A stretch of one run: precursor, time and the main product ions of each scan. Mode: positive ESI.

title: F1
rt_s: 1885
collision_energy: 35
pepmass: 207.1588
89.086; 31%
133.152; 51%
145.069; 35%
151.090; 100%
//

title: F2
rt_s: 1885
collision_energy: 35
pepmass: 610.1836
221.111; 6%
267.050; 22%
281.096; 11%
285.035; 4%
355.025; 100%
356.016; 27%
371.010; 4%
//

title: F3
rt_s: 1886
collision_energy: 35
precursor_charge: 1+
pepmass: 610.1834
221.052; 5%
267.087; 24%
268.098; 4%
281.043; 11%
284.909; 6%
354.977; 100%
356.022; 28%
371.049; 5%
//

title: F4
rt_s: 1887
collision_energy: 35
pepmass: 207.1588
133.103; 54%
145.072; 34%
151.098; 100%
//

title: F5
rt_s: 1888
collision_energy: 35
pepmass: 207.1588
133.077; 52%
145.112; 31%
151.064; 100%
//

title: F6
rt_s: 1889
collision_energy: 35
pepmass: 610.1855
221.080; 6%
267.007; 22%
268.085; 5%
281.072; 12%
355.026; 100%
356.150; 30%
370.927; 6%
//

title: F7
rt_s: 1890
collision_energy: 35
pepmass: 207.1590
89.078; 29%
133.083; 51%
145.168; 29%
151.086; 100%
//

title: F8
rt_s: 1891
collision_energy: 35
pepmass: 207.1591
133.090; 51%
145.090; 31%
151.068; 100%
//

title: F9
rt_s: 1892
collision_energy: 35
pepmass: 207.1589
89.080; 30%
145.075; 31%
151.074; 100%
//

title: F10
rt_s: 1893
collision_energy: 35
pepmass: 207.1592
89.114; 28%
145.132; 31%
151.086; 100%
//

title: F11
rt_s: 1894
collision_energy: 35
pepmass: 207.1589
89.100; 30%
133.088; 53%
145.059; 31%
151.111; 100%
//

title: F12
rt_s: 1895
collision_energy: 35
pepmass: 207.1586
133.089; 52%
145.119; 32%
151.077; 100%
//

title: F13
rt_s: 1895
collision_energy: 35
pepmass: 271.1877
135.090; 17%
175.214; 5%
207.213; 4%
225.080; 22%
225.946; 6%
227.048; 8%
229.025; 26%
229.887; 26%
230.881; 100%
233.236; 6%
239.149; 39%
240.135; 6%
252.939; 67%
253.842; 11%
//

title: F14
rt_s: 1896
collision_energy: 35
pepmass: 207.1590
89.109; 27%
133.091; 53%
145.114; 30%
151.069; 100%
//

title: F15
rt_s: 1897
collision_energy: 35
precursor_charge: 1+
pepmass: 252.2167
207.127; 100%
208.169; 11%
//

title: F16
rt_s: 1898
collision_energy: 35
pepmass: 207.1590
133.062; 52%
145.082; 32%
151.084; 100%
//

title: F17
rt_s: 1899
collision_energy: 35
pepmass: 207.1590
133.100; 51%
145.128; 32%
151.057; 100%
//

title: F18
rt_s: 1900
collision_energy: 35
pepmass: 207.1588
145.104; 32%
151.069; 100%
//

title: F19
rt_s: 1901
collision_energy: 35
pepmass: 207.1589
89.082; 27%
133.100; 55%
145.122; 33%
151.061; 100%
//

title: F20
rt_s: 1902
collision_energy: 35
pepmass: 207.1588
133.162; 52%
145.055; 32%
151.085; 100%
//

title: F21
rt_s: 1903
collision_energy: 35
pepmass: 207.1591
133.076; 50%
145.166; 27%
151.167; 100%
//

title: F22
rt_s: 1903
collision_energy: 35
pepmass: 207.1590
89.071; 28%
133.164; 50%
145.113; 32%
151.075; 100%
//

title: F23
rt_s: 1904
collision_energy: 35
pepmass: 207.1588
89.115; 29%
133.176; 53%
145.126; 34%
151.117; 100%
//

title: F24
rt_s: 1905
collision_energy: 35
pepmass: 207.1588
89.047; 31%
133.156; 55%
145.088; 29%
151.062; 100%
//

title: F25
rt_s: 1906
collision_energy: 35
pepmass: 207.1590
89.036; 29%
133.068; 51%
145.082; 31%
151.060; 100%
//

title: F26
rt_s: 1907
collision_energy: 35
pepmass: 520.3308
503.175; 100%
504.146; 21%
//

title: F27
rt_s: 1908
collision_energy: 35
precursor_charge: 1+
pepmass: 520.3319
503.205; 100%
504.179; 22%
//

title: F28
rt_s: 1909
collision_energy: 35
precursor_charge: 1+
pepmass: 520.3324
503.181; 100%
504.179; 23%
//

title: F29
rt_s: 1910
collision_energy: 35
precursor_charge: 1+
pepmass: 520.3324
503.222; 100%
504.162; 22%
//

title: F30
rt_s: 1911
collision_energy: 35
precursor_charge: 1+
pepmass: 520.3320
503.204; 100%
504.175; 22%
//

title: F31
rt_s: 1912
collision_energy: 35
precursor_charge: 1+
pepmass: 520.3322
503.197; 100%
504.203; 23%
//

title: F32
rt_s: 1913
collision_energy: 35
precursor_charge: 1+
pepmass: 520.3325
503.230; 100%
504.225; 21%
//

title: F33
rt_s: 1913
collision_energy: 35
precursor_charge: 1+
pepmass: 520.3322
503.227; 100%
504.251; 20%
//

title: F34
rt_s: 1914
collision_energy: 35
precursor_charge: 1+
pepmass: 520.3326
503.172; 100%
504.229; 20%
//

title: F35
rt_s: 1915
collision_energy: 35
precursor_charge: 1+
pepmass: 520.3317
503.189; 100%
504.221; 21%
//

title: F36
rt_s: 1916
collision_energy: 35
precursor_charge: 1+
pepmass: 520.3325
503.181; 100%
504.185; 20%
//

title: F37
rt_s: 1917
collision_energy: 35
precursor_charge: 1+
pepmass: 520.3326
503.166; 100%
504.159; 19%
//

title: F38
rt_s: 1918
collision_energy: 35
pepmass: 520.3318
503.167; 100%
504.201; 19%
//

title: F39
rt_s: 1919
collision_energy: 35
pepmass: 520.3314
503.172; 100%
504.167; 21%
//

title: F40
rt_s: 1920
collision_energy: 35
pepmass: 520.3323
503.213; 100%
504.187; 19%
//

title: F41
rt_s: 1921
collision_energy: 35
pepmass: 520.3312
503.194; 100%
504.325; 24%
//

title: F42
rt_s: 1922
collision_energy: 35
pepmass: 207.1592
89.076; 28%
133.090; 51%
145.098; 28%
151.054; 100%
//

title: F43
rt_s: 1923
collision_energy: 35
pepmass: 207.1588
89.091; 29%
133.107; 58%
145.162; 33%
151.164; 100%
//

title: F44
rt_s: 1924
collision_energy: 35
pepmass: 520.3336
281.007; 4%
503.217; 100%
504.209; 25%
//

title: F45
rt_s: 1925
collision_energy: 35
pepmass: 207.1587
89.069; 28%
145.116; 32%
151.079; 100%
//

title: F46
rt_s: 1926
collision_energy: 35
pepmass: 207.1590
133.102; 53%
145.107; 35%
151.068; 100%
//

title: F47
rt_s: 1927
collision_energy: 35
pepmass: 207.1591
89.069; 30%
133.071; 51%
145.181; 31%
151.150; 100%
//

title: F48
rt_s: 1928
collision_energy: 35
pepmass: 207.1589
89.109; 28%
133.101; 52%
145.169; 31%
151.178; 100%
//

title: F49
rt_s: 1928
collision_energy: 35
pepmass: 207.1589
133.132; 50%
145.117; 29%
151.058; 100%
//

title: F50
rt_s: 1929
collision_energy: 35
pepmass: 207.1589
89.094; 29%
145.086; 32%
151.110; 100%
//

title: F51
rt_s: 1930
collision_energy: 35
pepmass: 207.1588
89.111; 30%
145.154; 33%
151.096; 100%
//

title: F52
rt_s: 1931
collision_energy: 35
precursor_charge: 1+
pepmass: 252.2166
207.063; 100%
208.169; 11%
//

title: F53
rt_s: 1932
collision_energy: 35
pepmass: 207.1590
133.053; 53%
145.075; 34%
151.097; 100%
//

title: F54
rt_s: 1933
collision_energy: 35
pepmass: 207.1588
89.062; 26%
133.056; 52%
145.137; 31%
151.107; 100%
//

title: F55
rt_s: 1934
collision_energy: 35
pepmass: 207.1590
89.080; 27%
133.097; 52%
145.097; 32%
151.069; 100%
//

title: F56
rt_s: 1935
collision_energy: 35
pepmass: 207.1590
89.086; 29%
133.087; 49%
145.173; 31%
151.081; 100%
//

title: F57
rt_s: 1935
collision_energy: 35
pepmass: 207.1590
89.068; 30%
133.109; 59%
145.085; 34%
151.111; 100%
//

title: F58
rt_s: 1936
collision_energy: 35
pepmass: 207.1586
133.108; 52%
145.182; 36%
151.063; 100%
//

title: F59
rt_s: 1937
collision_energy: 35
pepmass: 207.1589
133.096; 54%
145.162; 33%
151.158; 100%
//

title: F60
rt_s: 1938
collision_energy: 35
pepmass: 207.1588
133.138; 53%
145.154; 31%
151.064; 100%
//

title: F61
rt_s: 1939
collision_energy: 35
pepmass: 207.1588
133.116; 54%
145.123; 32%
151.063; 100%
//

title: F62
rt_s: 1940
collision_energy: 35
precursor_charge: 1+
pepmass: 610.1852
221.124; 6%
267.060; 26%
268.143; 5%
281.146; 10%
284.945; 4%
354.995; 100%
356.079; 28%
371.004; 5%
//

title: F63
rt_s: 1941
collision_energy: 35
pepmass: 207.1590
89.097; 28%
133.178; 51%
145.069; 31%
151.065; 100%
//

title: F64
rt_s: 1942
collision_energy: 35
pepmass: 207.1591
89.041; 27%
133.072; 54%
145.169; 30%
151.178; 100%
//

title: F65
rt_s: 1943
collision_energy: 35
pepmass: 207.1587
89.091; 29%
133.161; 53%
145.076; 31%
151.105; 100%
//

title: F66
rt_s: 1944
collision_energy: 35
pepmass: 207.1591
89.088; 29%
133.123; 54%
145.085; 31%
151.081; 100%
//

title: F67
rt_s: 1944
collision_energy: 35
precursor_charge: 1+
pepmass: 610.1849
221.104; 5%
267.014; 20%
267.949; 4%
281.061; 10%
354.999; 100%
356.084; 27%
370.910; 5%
//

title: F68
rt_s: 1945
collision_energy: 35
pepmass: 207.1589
89.070; 29%
133.097; 55%
145.075; 30%
151.101; 100%
//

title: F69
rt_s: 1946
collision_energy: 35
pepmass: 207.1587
89.052; 26%
133.102; 53%
145.158; 32%
151.032; 100%
//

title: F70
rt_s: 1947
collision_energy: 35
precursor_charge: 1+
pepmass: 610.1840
221.159; 5%
267.026; 21%
268.029; 5%
281.087; 11%
355.074; 100%
356.169; 24%
370.952; 5%
//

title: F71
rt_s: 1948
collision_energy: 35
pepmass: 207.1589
89.081; 28%
133.067; 54%
145.083; 31%
151.115; 100%
//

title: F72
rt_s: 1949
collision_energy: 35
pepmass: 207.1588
89.056; 31%
133.058; 56%
145.070; 36%
151.085; 100%
//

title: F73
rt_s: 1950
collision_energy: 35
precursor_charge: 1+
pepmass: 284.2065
239.131; 100%
240.150; 12%
//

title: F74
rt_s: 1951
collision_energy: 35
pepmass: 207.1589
89.055; 54%
133.078; 100%
145.078; 65%
152.166; 7%
//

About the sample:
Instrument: LTQ-FT (Thermo Fisher Scientific)
Sample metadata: blank injection
Project: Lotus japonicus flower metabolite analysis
